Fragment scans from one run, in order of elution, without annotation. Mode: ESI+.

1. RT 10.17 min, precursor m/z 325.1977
mz,norm. int.
215.888,999
243.882,630
233.899,559
230.867,493
220.866,415
115.961,312
245.879,295
238.878,264
192.874,255
210.881,254

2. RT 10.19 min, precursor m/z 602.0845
mz,norm. int.
438.287,999
409.265,916
389.250,695
447.293,676
467.307,634
380.246,565
505.336,497
438.791,409
496.329,394
525.349,391

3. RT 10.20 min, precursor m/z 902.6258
mz,norm. int.
902.624,999
901.117,7
853.579,6
233.174,6
621.419,5

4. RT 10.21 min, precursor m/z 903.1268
mz,norm. int.
903.126,999
901.618,169

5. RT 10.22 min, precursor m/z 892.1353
mz,norm. int.
447.293,999
389.251,988
679.462,953
621.419,897
117.090,854
175.132,853
505.335,852
563.376,799
186.122,798
737.504,788

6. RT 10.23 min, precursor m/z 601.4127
mz,norm. int.
409.266,999
380.246,989
389.251,980
447.294,899
438.287,771
505.334,543
525.348,501
175.132,497
467.310,496
117.090,467

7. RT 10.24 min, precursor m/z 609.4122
mz,norm. int.
609.412,999
607.325,21
174.071,16
249.060,12
203.091,12
247.047,9
563.378,9
232.114,9
307.101,7
117.089,7

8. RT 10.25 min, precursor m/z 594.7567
mz,norm. int.
117.090,999
108.085,990
175.132,768
447.293,729
389.250,719
505.333,689
157.121,613
87.043,483
563.378,474
115.074,456

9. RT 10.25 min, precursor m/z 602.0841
mz,norm. int.
447.291,999
409.266,846
389.251,747
438.288,719
380.244,674
467.308,631
117.090,559
351.224,455
496.329,445
505.334,398

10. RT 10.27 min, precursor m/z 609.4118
mz,norm. int.
609.412,999
607.327,16
203.092,12
174.070,11
249.063,10
232.112,9
505.333,8
247.046,7
175.069,7
447.295,7

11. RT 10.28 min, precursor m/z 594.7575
mz,norm. int.
108.084,999
447.293,948
117.090,923
175.131,845
389.251,834
505.334,784
157.122,718
99.079,715
87.042,509
115.074,507

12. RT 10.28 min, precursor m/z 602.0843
mz,norm. int.
409.267,999
447.291,968
438.287,913
380.245,824
389.250,702
467.307,642
505.335,542
496.329,513
117.089,486
525.351,426

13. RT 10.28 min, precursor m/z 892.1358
mz,norm. int.
117.090,999
447.293,979
505.335,864
175.132,838
679.460,823
389.251,791
621.419,791
737.503,776
563.376,772
795.543,690

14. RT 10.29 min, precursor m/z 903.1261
mz,norm. int.
903.126,999
901.619,45
621.416,6

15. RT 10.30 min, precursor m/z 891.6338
mz,norm. int.
447.292,999
389.250,894
505.334,883
563.376,868
175.132,839
117.090,832
737.502,781
621.418,774
679.461,758
157.101,603

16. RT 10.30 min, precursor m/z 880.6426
mz,norm. int.
175.132,999
117.090,905
108.084,555
233.173,435
115.074,410
157.121,363
137.105,317
99.079,260
87.043,203
166.126,164

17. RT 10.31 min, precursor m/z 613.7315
mz,norm. int.
610.415,999
610.750,451
610.081,429
611.085,88
609.746,77
563.377,70
307.102,65
247.045,48
539.269,48
251.058,47

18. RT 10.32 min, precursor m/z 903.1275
mz,norm. int.
903.127,999
901.618,24
505.335,6
621.423,5

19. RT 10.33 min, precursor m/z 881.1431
mz,norm. int.
117.090,999
175.132,899
108.084,694
115.074,507
233.173,372
157.122,300
99.079,291
137.105,264
166.126,178
87.044,162

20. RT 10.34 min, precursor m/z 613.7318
mz,norm. int.
610.415,999
610.751,497
610.081,429
611.081,96
505.330,96
249.063,94
174.071,84
191.019,83
609.749,83
563.376,80

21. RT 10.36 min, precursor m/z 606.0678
mz,norm. int.
389.252,999
174.071,871
232.113,843
447.290,842
438.788,663
117.091,648
203.089,610
409.768,609
380.244,593
505.332,588

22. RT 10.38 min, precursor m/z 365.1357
mz,norm. int.
365.135,999
243.097,117
117.959,37
363.247,34

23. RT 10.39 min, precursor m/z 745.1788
mz,norm. int.
745.178,999
117.091,44
175.130,36
174.069,36
233.173,33
157.121,30
115.076,27
108.084,27
337.103,25
389.251,24

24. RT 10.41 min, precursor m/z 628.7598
mz,norm. int.
628.758,999
317.170,33
174.069,19
625.502,15
365.142,14
249.059,14
563.380,13
155.080,13
389.260,11
626.440,11

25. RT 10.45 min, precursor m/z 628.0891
mz,norm. int.
628.087,999
625.033,113
317.172,94
232.112,58
203.091,45
249.062,38
438.289,36
563.376,34
505.338,32
155.078,31

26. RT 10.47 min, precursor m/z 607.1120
mz,norm. int.
117.089,999
175.131,732
99.079,611
115.073,518
233.175,480
87.044,429
108.084,380
157.120,242
605.417,218
79.063,127

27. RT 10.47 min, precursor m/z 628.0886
mz,norm. int.
628.087,999
625.040,147
174.069,121
261.135,57
249.061,54
232.112,45
563.375,43
155.077,43
539.272,43
447.292,41

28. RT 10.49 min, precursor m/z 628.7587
mz,norm. int.
628.759,999
203.091,15
247.044,12
621.417,11
232.112,10
174.069,9
447.291,8
365.147,8
249.060,8
307.105,8

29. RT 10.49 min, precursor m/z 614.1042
mz,norm. int.
117.090,999
175.131,825
108.084,748
447.293,712
389.251,622
87.043,594
505.336,551
137.105,466
157.121,458
563.379,434

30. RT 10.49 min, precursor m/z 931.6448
mz,norm. int.
931.646,999
87.043,9
389.257,9
447.288,8
117.089,8
505.335,8
737.506,7
679.458,6
738.518,6
795.550,6

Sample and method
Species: Homo sapiens
Instrument: maXis
This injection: clinical group: pregnant; material: rectal swab; treatment: after probiotic supplement; method: C18 RP-UHPLC, positive, Bruker maXis Impact
Title: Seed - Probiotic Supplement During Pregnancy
